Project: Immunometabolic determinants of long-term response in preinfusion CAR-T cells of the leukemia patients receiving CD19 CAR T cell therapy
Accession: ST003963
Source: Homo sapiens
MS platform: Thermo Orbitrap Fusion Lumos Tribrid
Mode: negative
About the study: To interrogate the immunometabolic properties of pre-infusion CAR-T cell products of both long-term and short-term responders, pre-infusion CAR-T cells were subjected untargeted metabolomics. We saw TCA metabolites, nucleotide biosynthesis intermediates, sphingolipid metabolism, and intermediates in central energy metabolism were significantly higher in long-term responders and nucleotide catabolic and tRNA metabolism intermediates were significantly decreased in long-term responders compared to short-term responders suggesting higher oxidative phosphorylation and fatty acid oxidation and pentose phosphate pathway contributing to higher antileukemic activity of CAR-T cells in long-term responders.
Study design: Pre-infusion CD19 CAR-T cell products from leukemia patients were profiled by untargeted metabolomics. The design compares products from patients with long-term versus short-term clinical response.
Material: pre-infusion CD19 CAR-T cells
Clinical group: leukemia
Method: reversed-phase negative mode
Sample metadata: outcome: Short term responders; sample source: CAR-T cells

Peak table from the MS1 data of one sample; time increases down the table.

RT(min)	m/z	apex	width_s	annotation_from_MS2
2.00	293.9625	1.7e6	10
2.00	135.0316	1.1e6	6	C5H3N4O-
2.00	114.0279	6.4e5	8
2.00	444.0094	1.6e6	7
2.00	194.0397	7.0e5	8
2.00	413.0800	6.6e5	7
2.00	202.0644	5.0e5	10
2.00	188.9806	4.6e5	9
2.00	465.9913	4.5e5	9
2.03	191.0205	1.3e6	8	Citric acid, C6H8O7 [M-H]-
2.04	283.9337	3.4e5	10
2.07	113.0217	5.7e5	8
2.22	197.8090	1.2e6	18
2.22	195.8117	9.8e5	11
2.22	205.8391	6.6e5	30
2.22	207.8363	6.2e5	30
2.32	215.8686	3.8e5	30
2.40	128.0355	1.4e6	7	C5H6NO3-
2.54	235.9262	8.7e5	33
2.56	190.9288	4.5e5	33
2.66	265.9668	4.2e5	10
2.70	121.0442	2.9e7	5
2.70	296.0075	1.5e6	6
2.70	122.0474	1.4e6	6
2.70	265.0780	1.3e6	6
2.70	220.9693	6.4e5	8
2.70	245.9092	5.9e5	8
2.71	297.0150	5.0e5	6
2.73	281.8859	8.9e5	7
2.73	283.8829	8.1e5	7
2.73	120.0384	5.4e5	5
2.73	247.9062	3.7e5	8
2.76	121.0444	1.0e7	2
2.79	116.9287	1.8e6	58
3.02	205.8390	3.8e5	25
3.03	207.8363	3.8e5	25
3.24	186.0774	7.3e6	7	C8H12NO4-
3.25	330.9999	4.2e5	7
3.93	665.1843	9.2e5	3
3.93	586.0966	3.8e5	3	C17H26N5O14P2-
3.94	282.0847	8.2e5	3	Guanosine, C10H13N5O5 [M-H]-
3.95	267.0737	1.4e7	3
3.95	411.9965	6.8e5	3
3.95	335.0615	6.3e5	3
3.95	202.0643	5.5e5	6
3.95	135.0314	3.8e5	3
3.96	378.0982	4.6e6	3
3.96	400.0801	4.6e5	3
3.96	202.0900	4.4e5	7
3.97	116.9287	1.7e6	48
3.99	235.9263	2.0e6	15
3.99	145.9311	4.9e5	15
4.04	190.9288	5.0e5	84
4.04	215.8686	4.6e5	12
4.11	225.8975	3.9e5	14
4.12	706.1371	6.3e5	4
4.13	207.9307	6.3e5	15
4.16	112.9858	5.4e5	86	C2F3O2-
4.16	145.0509	4.5e5	8
4.17	430.0749	1.3e6	4
4.17	386.0852	7.5e5	3
4.17	123.9467	4.0e5	4
4.18	165.0754	2.4e6	3
4.18	716.2347	1.6e6	3
4.18	550.1521	1.6e6	3
4.18	596.1576	1.5e6	3
4.18	431.0819	1.3e6	3
4.18	311.0057	6.8e5	6
4.18	476.0805	5.4e5	4
4.19	112.9858	5.8e5	18
4.29	218.1035	4.8e5	3
4.31	235.9263	1.6e6	16
4.31	207.9307	5.2e5	16
4.35	190.9288	4.4e5	16
4.38	215.8686	3.6e5	10
4.40	719.7626	3.4e5	3
4.49	151.0706	1.7e8	3
4.49	150.0682	7.6e6	3
4.49	106.0776	5.5e6	3
4.49	356.0606	4.9e6	3
4.49	173.0528	4.9e6	5
4.49	347.1130	1.0e6	5
4.49	530.1207	9.5e5	4
4.49	357.0683	9.1e5	3
4.49	325.1310	8.3e5	3
4.49	202.0900	6.6e5	3
4.49	341.0960	5.4e5	3
4.49	219.0582	5.1e5	5
4.49	552.1028	4.9e5	5
4.49	379.0504	4.9e5	5
4.49	355.0573	4.5e5	3
4.49	202.0931	4.0e5	5
4.49	359.0689	3.9e5	3
4.50	250.9958	8.0e5	5
4.50	202.0643	5.4e5	7
4.50	275.9357	4.9e5	6
4.50	233.9934	4.4e5	5
4.52	784.1506	3.5e5	6
4.52	369.0948	3.4e5	6
4.53	295.9933	8.3e5	7
4.57	206.1008	1.6e6	3
4.63	235.9263	1.3e6	87
4.70	166.1327	9.3e5	3
4.70	112.9857	5.3e5	14	C2F3O2-
4.71	190.9289	4.2e5	90
4.83	387.0256	4.0e5	3
4.86	207.9307	4.0e5	86
4.95	116.9287	9.4e5	2
4.96	112.9858	5.4e5	19	C2F3O2-
5.18	116.9287	9.1e5	19
5.41	173.0822	7.1e5	4	C8H13O4-
5.48	193.0704	3.7e5	3
5.59	207.0849	4.2e6	3
5.67	245.0933	3.8e6	3
5.69	171.0666	6.1e5	5	C8H11O4-
5.77	353.0494	4.2e5	4
5.87	134.0474	1.2e6	7	C5H5N5 [M-H]-
5.88	187.0979	1.5e6	3	C9H15O4-
5.89	116.9287	7.5e5	12
5.93	112.9858	8.8e5	85	C2F3O2-
5.95	182.9889	9.6e5	27	C3HF6O2-
6.04	116.9287	4.4e5	7
6.10	202.0900	4.6e5	3
6.26	134.0474	1.3e6	22	Adenine, C5H5N5 [M-H]-
6.29	138.0199	7.5e5	12
6.30	202.0899	4.2e5	7
6.32	201.1154	7.3e5	4	C10H17O4-
6.44	235.9263	8.2e5	19
6.44	116.9287	8.2e5	19
6.45	134.0475	1.3e6	34	Adenine, C5H5N5 [M-H]-
6.45	202.0931	5.0e5	2
6.49	192.9900	3.8e5	26
6.50	112.9858	8.1e5	6
6.59	112.9858	7.9e5	16	C2F3O2-
6.68	202.0900	4.4e5	8
6.69	291.0078	4.4e5	19
6.70	174.9564	3.8e5	35
6.72	202.0612	3.4e5	15
6.74	215.1290	7.1e5	3	C11H19O4-
6.74	228.9909	4.4e5	14
6.77	146.9662	3.6e5	15
6.84	116.9287	7.1e5	4
6.84	202.0900	5.9e5	4
6.84	202.0644	5.7e5	4
6.84	202.0931	4.0e5	5
6.85	112.9858	7.0e5	4
6.85	247.0010	3.9e5	15
6.87	242.1763	8.3e5	3	C13H24NO3-
6.89	112.9858	4.0e5	6
6.99	202.0900	6.2e5	3
7.02	279.0076	3.5e5	6
7.03	202.0902	6.0e5	5
7.06	112.9858	4.3e5	9	C2F3O2-
7.16	202.0900	6.0e5	3
7.17	112.9858	5.1e5	7	C2F3O2-
7.18	202.0644	1.1e6	5
7.18	202.0580	5.8e5	3
7.20	264.9917	5.7e5	7
7.24	202.0898	7.4e5	4
7.24	202.0612	3.9e5	7
7.25	296.9982	5.9e5	4
7.32	202.0644	8.5e5	2
7.32	202.0900	8.4e5	3
7.36	202.0931	5.8e5	3
7.42	202.0899	8.1e5	3
7.44	240.9909	7.0e5	4
7.44	243.1604	4.8e5	3	C13H23O4-
7.45	193.0876	7.5e5	3
7.48	202.0897	6.8e5	5
7.50	256.9858	8.7e5	4
7.51	106.0412	3.6e5	21	C5H4N3-
7.53	112.9858	7.0e5	19	C2F3O2-
7.53	202.0581	7.0e5	8
7.55	134.0475	1.2e6	2	C5H5N5 [M-H]-
7.55	116.9287	6.1e5	14
7.55	253.0470	5.7e5	3
7.57	202.0900	2.1e6	6
7.57	202.4746	5.1e5	4
7.57	201.6820	4.0e5	5
7.58	134.0475	1.1e6	5	Adenine, C5H5N5 [M-H]-
7.58	106.0413	3.6e5	12	C5H4N3-
7.59	320.9985	4.9e5	20
7.59	356.9992	4.5e5	79
7.59	355.0205	4.0e5	50
7.59	300.9921	3.8e5	45
7.64	202.0995	5.1e5	5
7.64	151.0711	3.8e5	96
7.65	134.0475	1.2e6	74	Adenine, C5H5N5 [M-H]-
7.65	314.9891	5.3e5	3
7.67	274.9765	7.6e5	3
7.67	305.0036	4.3e5	45
7.69	202.0644	2.2e6	6
7.69	202.0963	8.2e5	4
7.69	202.1027	4.6e5	4
7.69	202.0424	4.4e5	3
7.69	202.0581	4.3e5	2
7.77	293.1764	4.4e5	4
7.85	387.0269	4.1e5	43
7.85	325.0100	4.0e5	18
7.85	420.2514	3.9e5	3
